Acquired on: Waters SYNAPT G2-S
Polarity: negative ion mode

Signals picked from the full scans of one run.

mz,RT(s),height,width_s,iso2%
562.896,352,3.0e2,58,-
576.828,352,2.4e2,12,-
229.941,353,4.0e2,18,-
86.977,353,3.0e2,107,-
465.847,353,2.6e2,8,-
587.857,353,2.4e2,7,-
812.799,353,1.8e2,11,-
224.998,353,1.8e2,14,-
487.225,353,1.8e2,10,-
540.859,353,1.2e2,13,-
350.884,354,3.2e2,16,-
340.867,354,3.0e2,64,-
400.866,354,2.5e2,17,-
528.857,355,6.1e2,15,-
660.859,355,4.9e2,55,-
459.193,355,2.0e2,11,-
244.948,355,1.8e2,10,-
580.865,355,1.6e2,11,-
397.860,356,4.1e2,17,-
225.074,356,3.6e2,11,-
416.895,356,2.7e2,9,-
664.828,356,2.5e2,23,-
344.934,356,2.4e2,24,-
412.861,356,2.4e2,23,-
435.849,356,2.4e2,7,-
564.869,356,2.1e2,9,-
408.851,356,2.0e2,11,-
556.878,356,1.9e2,7,-
468.856,356,1.7e2,18,-
137.024,358,5.9e2,33,-
104.954,358,4.1e2,31,-
496.884,358,3.7e2,17,-
292.891,358,3.5e2,16,-
528.825,358,2.7e2,38,-
508.878,358,2.7e2,24,-
610.803,358,2.3e2,12,-
680.796,358,2.2e2,13,-
330.840,358,1.6e2,16,-
396.886,358,1.5e2,12,-
385.937,359,4.6e2,90,-
300.903,359,4.2e2,22,-
372.900,359,3.2e2,32,-
702.781,359,3.0e2,23,-
354.923,359,2.7e2,15,-
534.867,359,2.6e2,8,-
120.938,359,2.3e2,14,-
655.847,359,2.2e2,10,-
694.860,359,2.0e2,9,-
157.087,360,3.8e2,16,-
134.865,360,3.2e2,10,-
420.901,360,2.9e2,7,-
692.829,360,2.8e2,19,-
468.893,360,2.5e2,16,-
136.936,360,2.4e2,19,-
212.982,360,1.7e2,7,-
93.035,361,3.1e2,18,-
352.858,361,2.7e2,21,-
678.790,361,2.2e2,11,-
274.884,362,6.2e2,20,-
392.882,362,3.9e2,16,-
436.875,362,3.7e2,47,-
300.911,362,3.2e2,16,-
476.835,362,2.5e2,11,-
598.850,362,2.2e2,41,-
358.874,362,2.2e2,23,-
864.818,362,2.0e2,12,-
161.894,362,1.4e2,9,-
466.852,363,5.4e2,20,-
388.912,363,3.6e2,45,-
550.838,363,3.4e2,22,-
648.829,363,3.4e2,18,-
311.933,363,3.2e2,16,-
292.888,363,3.0e2,11,-
754.799,363,2.7e2,23,-
162.955,363,2.6e2,51,-
234.871,363,2.4e2,14,-
320.923,363,2.2e2,7,-
132.927,363,2.2e2,12,-
242.873,363,2.1e2,12,-
417.841,363,1.8e2,8,-
239.870,364,3.4e2,11,-
254.906,364,3.4e2,11,-
494.907,364,3.0e2,24,-
672.852,365,2.3e2,12,-
316.874,365,2.2e2,11,-
99.926,365,2.0e2,15,-
453.924,366,4.6e2,14,-
244.887,366,4.0e2,26,-
602.829,366,4.0e2,6,-
570.883,366,3.9e2,6,-
250.965,366,2.8e2,20,-
602.863,366,2.5e2,6,-
324.860,366,2.2e2,11,-
544.823,366,1.8e2,11,-
502.900,367,5.0e2,16,-
420.906,367,4.1e2,21,-
626.872,367,2.5e2,48,-
226.965,367,2.4e2,37,-
342.905,367,2.3e2,10,-
558.885,367,2.3e2,23,-
587.859,367,2.1e2,10,-
468.852,367,1.9e2,9,-
209.079,368,3.4e2,4,-
181.976,368,2.6e2,14,-
610.802,368,2.6e2,15,-
408.852,368,1.3e2,7,-
178.933,370,7.0e2,65,-
670.813,370,2.9e2,32,-
303.847,370,2.8e2,13,-
738.791,370,2.1e2,12,-
684.803,370,2.0e2,11,-
822.783,370,1.8e2,11,-
129.976,370,1.6e2,7,-
390.884,370,1.3e2,12,-
578.866,371,5.8e2,6,-
480.847,371,2.1e2,16,-
288.953,371,2.0e2,14,-
268.868,371,1.9e2,7,-
118.966,372,3.3e2,55,-
748.777,372,2.8e2,5,-
261.889,372,1.3e2,6,-
356.904,372,1.2e2,10,-
494.910,373,3.3e2,47,-
390.891,373,2.8e2,10,-
488.893,373,2.4e2,9,-
322.907,373,2.0e2,10,-
328.903,374,3.3e2,71,-
146.939,374,2.8e2,31,-
194.925,374,1.8e2,16,-
206.898,375,3.9e2,17,-
166.925,375,3.6e2,11,-
570.888,375,2.9e2,12,-
796.834,375,2.4e2,17,-
329.872,375,2.2e2,10,-
128.035,375,1.5e2,10,-
292.892,376,3.6e2,11,-
238.869,376,3.2e2,19,-
290.889,376,2.2e2,7,-
521.914,376,2.1e2,21,-
354.922,376,2.0e2,9,-
608.844,376,1.8e2,10,-
176.961,377,2.6e2,14,-
421.809,377,2.3e2,8,-
502.890,377,2.2e2,13,-
93.035,377,2.2e2,14,-
556.857,377,2.1e2,15,-
612.809,377,2.0e2,25,-
716.805,377,1.9e2,18,-
718.852,378,3.3e2,35,-
184.951,378,2.7e2,4,-
258.916,378,2.7e2,23,-
738.797,378,2.5e2,18,-
478.845,378,2.0e2,11,-
416.894,379,3.6e2,10,-
460.873,379,3.1e2,13,-
160.977,379,3.0e2,82,-
358.877,379,2.7e2,7,-
380.922,379,2.0e2,7,-
468.854,379,1.6e2,12,-
481.028,380,6.5e2,4,-
254.928,380,2.6e2,28,-
254.904,380,2.5e2,10,-
87.009,380,2.5e2,10,-
167.919,380,2.4e2,14,-
722.825,382,5.6e2,24,-
234.872,382,2.2e2,14,-
648.846,382,2.2e2,13,-
178.052,383,5.3e2,13,-
190.930,383,3.4e2,12,-
184.877,383,3.0e2,16,-
692.826,383,2.1e2,8,-
646.854,383,2.0e2,8,-
350.886,383,1.6e2,15,-
392.884,384,4.5e2,45,-
530.276,384,4.2e2,5,-
284.267,384,4.2e2,26,-
342.871,384,4.0e2,26,-
300.911,384,3.3e2,21,-
279.856,384,2.8e2,10,-
161.894,384,2.2e2,11,-
351.251,385,4.9e2,34,-
214.913,385,3.7e2,18,-
602.826,385,3.6e2,47,-
196.922,385,3.5e2,12,-
440.853,385,1.7e2,11,-
136.935,386,2.3e2,9,-
684.808,386,1.9e2,9,-
466.853,387,4.8e2,10,-
596.843,387,3.5e2,19,-
459.195,387,3.2e2,20,-
728.851,387,3.1e2,23,-
228.892,387,2.9e2,30,-
556.879,387,2.3e2,21,-
148.957,387,2.1e2,15,-
181.976,387,1.9e2,26,-
656.885,388,4.8e2,17,-
440.888,388,4.0e2,30,-
397.859,388,2.5e2,17,-
476.838,388,2.3e2,6,-
255.052,388,2.0e2,11,-
